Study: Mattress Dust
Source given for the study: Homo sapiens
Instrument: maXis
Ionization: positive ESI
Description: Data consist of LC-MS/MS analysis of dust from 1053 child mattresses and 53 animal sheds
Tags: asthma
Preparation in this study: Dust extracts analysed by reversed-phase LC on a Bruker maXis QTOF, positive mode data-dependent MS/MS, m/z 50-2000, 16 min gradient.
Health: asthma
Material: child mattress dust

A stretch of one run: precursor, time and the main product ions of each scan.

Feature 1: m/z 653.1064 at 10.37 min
mass, Abundance (%)
124.080, 16
133.086, 93
144.077, 70
146.092, 15
166.089, 86
177.112, 100
188.102, 45
199.093, 14
210.115, 38
221.136, 37
232.129, 22
265.161, 15
289.164, 14
309.196, 18
333.188, 23
375.197, 16
377.214, 28
419.221, 17
421.239, 23
441.315, 13
573.428, 34
574.436, 21
613.338, 24
650.418, 15

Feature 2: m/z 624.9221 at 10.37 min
mass, Abundance (%)
133.087, 19
144.076, 8
166.090, 6
177.110, 11
188.103, 8
221.137, 6
311.293, 100
312.296, 37
313.303, 7
377.218, 5

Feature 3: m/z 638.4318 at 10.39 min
mass, Abundance (%)
102.068, 20
117.090, 14
124.083, 15
133.086, 100
144.077, 69
146.093, 12
166.089, 75
177.112, 91
188.102, 41
210.115, 26
221.139, 25
232.129, 20
254.142, 13
331.173, 18
333.189, 25
375.199, 16
377.217, 41
385.366, 13
421.239, 30
515.350, 12

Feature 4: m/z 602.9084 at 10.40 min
mass, Abundance (%)
133.084, 7
144.076, 6
311.294, 100
312.296, 32
313.299, 6
377.215, 9
569.325, 5

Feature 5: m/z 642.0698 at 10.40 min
mass, Abundance (%)
124.084, 13
133.085, 36
144.076, 52
166.090, 33
177.113, 37
178.113, 16
188.103, 22
210.115, 25
243.117, 13
289.161, 14
333.189, 19
334.195, 16
349.189, 17
375.200, 13
377.213, 26
419.222, 16
421.242, 15
485.343, 18
642.070, 100

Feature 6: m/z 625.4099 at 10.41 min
mass, Abundance (%)
102.066, 22
117.091, 15
124.080, 15
133.086, 67
144.077, 86
166.089, 34
177.112, 100
188.103, 50
199.097, 17
221.137, 19
232.132, 14
311.294, 21
333.188, 28
377.215, 35
419.228, 20
421.239, 38
463.253, 18
471.324, 15
525.288, 15
557.407, 15
613.344, 19

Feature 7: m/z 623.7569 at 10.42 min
mass, Abundance (%)
102.067, 15
117.089, 15
124.082, 14
133.086, 100
144.077, 100
146.093, 17
166.089, 55
175.100, 14
177.113, 62
188.105, 38
210.117, 28
221.137, 25
232.131, 16
289.160, 15
311.295, 15
333.190, 32
377.213, 51
419.226, 18
421.245, 30
427.301, 14
471.326, 14
485.342, 15

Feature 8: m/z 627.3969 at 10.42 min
mass, Abundance (%)
133.087, 31
144.076, 51
166.090, 18
177.111, 29
178.116, 10
188.103, 24
210.116, 13
232.130, 17
331.179, 13
333.185, 11
377.216, 17
419.223, 10
421.242, 11
457.319, 8
501.341, 10
613.346, 12
627.397, 100

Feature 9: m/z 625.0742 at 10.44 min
mass, Abundance (%)
102.066, 18
124.080, 15
133.086, 100
144.077, 77
166.090, 29
177.113, 91
188.102, 34
210.114, 27
221.136, 28
232.128, 31
254.141, 15
265.165, 15
289.160, 17
333.189, 46
377.215, 40
378.218, 15
419.226, 23
421.242, 37
443.300, 17
463.251, 25
465.271, 16
569.312, 18
613.343, 22

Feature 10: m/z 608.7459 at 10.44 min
mass, Abundance (%)
102.067, 20
124.081, 19
133.086, 97
144.076, 75
166.089, 100
177.113, 93
188.103, 40
199.093, 22
210.117, 29
221.138, 24
232.127, 32
265.163, 15
289.160, 17
331.171, 17
333.187, 38
375.199, 24
377.217, 50
419.225, 18
421.241, 55
471.330, 15
551.298, 15

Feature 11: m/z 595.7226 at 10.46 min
mass, Abundance (%)
102.068, 26
133.085, 100
144.076, 80
155.098, 18
166.089, 39
177.111, 85
188.102, 43
210.117, 25
221.137, 19
232.126, 24
333.188, 53
377.212, 41
378.217, 21
421.239, 31
441.318, 21
513.374, 18
569.304, 19

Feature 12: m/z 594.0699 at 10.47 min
mass, Abundance (%)
102.067, 15
133.087, 100
144.077, 48
166.089, 51
177.112, 78
178.114, 14
188.102, 47
210.116, 19
221.136, 18
333.186, 27
375.197, 18
377.215, 37
378.220, 14
419.224, 15
421.240, 28
437.237, 15
465.264, 16
569.315, 13

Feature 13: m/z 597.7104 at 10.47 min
mass, Abundance (%)
133.086, 21
144.075, 23
166.088, 23
177.111, 23
188.103, 12
210.115, 11
221.139, 8
289.160, 6
333.190, 11
377.214, 15
419.229, 8
421.240, 13
463.252, 10
501.341, 5
597.708, 100

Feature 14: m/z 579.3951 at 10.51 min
mass, Abundance (%)
124.080, 20
133.086, 88
134.090, 14
144.076, 100
166.090, 57
177.112, 54
188.102, 32
210.116, 16
221.140, 26
232.133, 13
331.177, 14
333.188, 45
377.215, 30
421.240, 19
465.267, 13
481.265, 14
507.278, 15
525.287, 16
529.363, 18
569.318, 19

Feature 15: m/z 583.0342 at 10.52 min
mass, Abundance (%)
117.089, 8
133.086, 23
144.077, 23
166.089, 18
177.112, 31
178.119, 9
188.102, 15
210.116, 11
221.138, 9
333.190, 13
377.212, 19
419.226, 9
421.241, 14
513.382, 10
569.308, 12
583.036, 100

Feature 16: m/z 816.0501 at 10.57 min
mass, Abundance (%)
111.118, 12
117.091, 19
133.086, 100
144.076, 77
155.099, 19
157.083, 13
166.089, 57
175.099, 12
177.112, 86
188.101, 37
210.113, 20
221.141, 36
232.129, 17
265.161, 24
297.317, 25
331.170, 11
333.184, 26
341.340, 29
358.269, 22
377.214, 46
421.234, 31
472.315, 16
485.348, 14
507.262, 16
611.332, 14
789.447, 18
816.046, 19

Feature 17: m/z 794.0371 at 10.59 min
mass, Abundance (%)
117.090, 18
122.063, 9
124.082, 13
131.069, 11
133.086, 100
144.077, 35
146.097, 9
166.089, 42
175.094, 13
177.112, 60
188.101, 35
199.128, 13
210.114, 19
221.137, 36
265.167, 10
289.160, 10
333.187, 12
341.342, 10
377.213, 16
385.370, 8
419.222, 9
421.242, 28
441.315, 9
463.254, 9
485.343, 9
501.351, 9
789.427, 10
794.030, 21

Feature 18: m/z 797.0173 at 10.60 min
mass, Abundance (%)
133.086, 11
144.076, 10
166.091, 6
177.113, 7
188.103, 5
210.115, 5
221.137, 3
222.138, 2
232.125, 2
287.150, 2
289.161, 2
309.281, 3
310.275, 2
333.187, 4
336.259, 2
377.215, 3
378.217, 2
421.238, 3
499.347, 2
745.420, 2
786.529, 2
789.444, 2
794.031, 2
794.533, 4
795.047, 2
797.018, 100

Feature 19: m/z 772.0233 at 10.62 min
mass, Abundance (%)
111.118, 11
122.062, 11
133.086, 93
144.076, 55
166.089, 52
177.112, 100
178.117, 15
188.102, 32
210.113, 18
221.137, 34
232.128, 13
243.119, 17
254.143, 26
265.161, 18
309.192, 13
333.190, 22
341.338, 13
375.194, 13
377.214, 38
378.218, 10
413.281, 11
421.238, 12
463.254, 12
465.262, 12
529.360, 11
595.335, 15
657.364, 13
745.431, 11

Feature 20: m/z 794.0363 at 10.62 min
mass, Abundance (%)
117.091, 21
124.083, 26
131.070, 23
133.086, 37
144.076, 50
155.101, 22
161.107, 22
166.089, 50
177.111, 100
188.104, 42
210.118, 25
221.141, 23
232.131, 19
333.188, 26
358.266, 16
377.213, 21
421.240, 18
443.291, 17
613.340, 14

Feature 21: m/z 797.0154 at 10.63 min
mass, Abundance (%)
133.084, 18
144.075, 11
166.090, 8
177.109, 13
188.102, 6
221.137, 5
377.219, 5
745.418, 6
752.496, 7
797.018, 100

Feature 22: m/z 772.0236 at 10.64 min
mass, Abundance (%)
117.089, 20
131.066, 12
133.086, 100
144.077, 50
146.091, 10
155.098, 27
166.088, 30
175.100, 13
177.112, 62
188.102, 39
201.111, 9
210.113, 21
221.141, 16
232.127, 10
254.135, 11
265.165, 13
333.186, 14
336.252, 11
358.274, 9
375.195, 12
377.209, 33
399.272, 13
419.219, 11
463.253, 9
485.341, 17
501.335, 12
513.374, 9
701.393, 9

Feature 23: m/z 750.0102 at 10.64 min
mass, Abundance (%)
117.091, 9
133.086, 100
134.091, 11
144.077, 60
155.098, 15
166.089, 62
175.097, 10
177.112, 92
188.104, 41
210.117, 15
221.138, 19
232.126, 13
265.165, 14
276.150, 14
333.186, 23
334.193, 11
341.340, 9
375.199, 12
377.213, 25
419.222, 12
421.237, 20
499.355, 10
513.381, 11
543.386, 10
595.337, 10
745.422, 11
750.004, 10

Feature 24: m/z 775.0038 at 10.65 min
mass, Abundance (%)
133.086, 8
144.075, 11
166.091, 4
177.110, 8
188.102, 7
210.115, 4
232.123, 3
254.142, 3
331.177, 3
333.183, 6
377.217, 4
421.241, 3
463.247, 4
731.480, 3
775.002, 100

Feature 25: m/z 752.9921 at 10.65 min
mass, Abundance (%)
117.090, 1
133.085, 8
134.087, 2
144.075, 6
161.118, 1
166.088, 3
177.112, 11
178.115, 2
188.103, 3
210.116, 3
221.141, 3
243.123, 2
254.144, 2
287.147, 2
289.163, 2
333.185, 3
377.218, 4
379.212, 1
419.226, 2
421.238, 5
441.317, 1
457.317, 2
463.255, 2
499.353, 1
746.430, 1
749.994, 2
751.009, 1
752.990, 100

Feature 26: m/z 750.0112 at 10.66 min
mass, Abundance (%)
122.064, 14
124.082, 12
131.070, 12
133.086, 100
134.089, 15
144.076, 79
146.093, 16
155.101, 17
166.089, 52
177.112, 77
188.102, 19
210.115, 22
221.139, 46
232.129, 14
289.164, 17
333.190, 26
336.254, 15
341.338, 13
377.216, 41
385.367, 13
419.223, 15
421.241, 28
443.291, 13
457.307, 13
463.248, 15
515.350, 13
745.411, 15
750.009, 17

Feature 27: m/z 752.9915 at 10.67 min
mass, Abundance (%)
133.086, 7
144.076, 6
166.089, 6
167.092, 1
177.112, 6
178.114, 2
188.100, 4
210.112, 3
221.136, 4
333.185, 4
375.205, 2
377.214, 3
378.221, 2
419.226, 2
421.244, 3
441.301, 2
486.352, 2
513.376, 2
515.347, 1
523.261, 2
544.393, 1
595.325, 1
701.398, 1
752.991, 100

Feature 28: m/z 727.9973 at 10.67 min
mass, Abundance (%)
102.067, 13
117.090, 14
133.086, 100
134.089, 9
144.076, 77
166.089, 65
177.112, 87
178.115, 13
188.102, 33
210.115, 15
221.137, 29
232.128, 18
254.142, 12
265.161, 9
289.161, 10
309.194, 11
333.186, 15
334.192, 9
341.339, 9
377.213, 33
419.224, 11
421.240, 27
441.315, 9
515.356, 10
657.367, 10
701.393, 13
727.995, 9

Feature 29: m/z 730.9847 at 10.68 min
mass, Abundance (%)
133.085, 6
144.076, 7
166.089, 4
177.111, 8
178.115, 1
188.103, 3
221.138, 2
254.141, 1
289.162, 2
333.189, 3
375.199, 1
377.216, 5
421.239, 3
457.303, 2
465.264, 1
499.363, 1
501.344, 1
728.000, 1
729.011, 2
730.977, 100

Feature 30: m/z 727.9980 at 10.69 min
mass, Abundance (%)
117.091, 11
122.062, 11
124.079, 13
133.086, 100
144.076, 65
166.089, 50
177.112, 79
183.213, 15
188.102, 31
210.116, 22
221.137, 45
232.128, 17
254.141, 16
265.162, 19
276.160, 10
289.161, 12
333.188, 29
336.259, 11
358.274, 12
375.198, 13
377.215, 35
378.217, 10
419.227, 14
421.241, 21
463.248, 11
499.357, 10
657.354, 10
701.392, 11
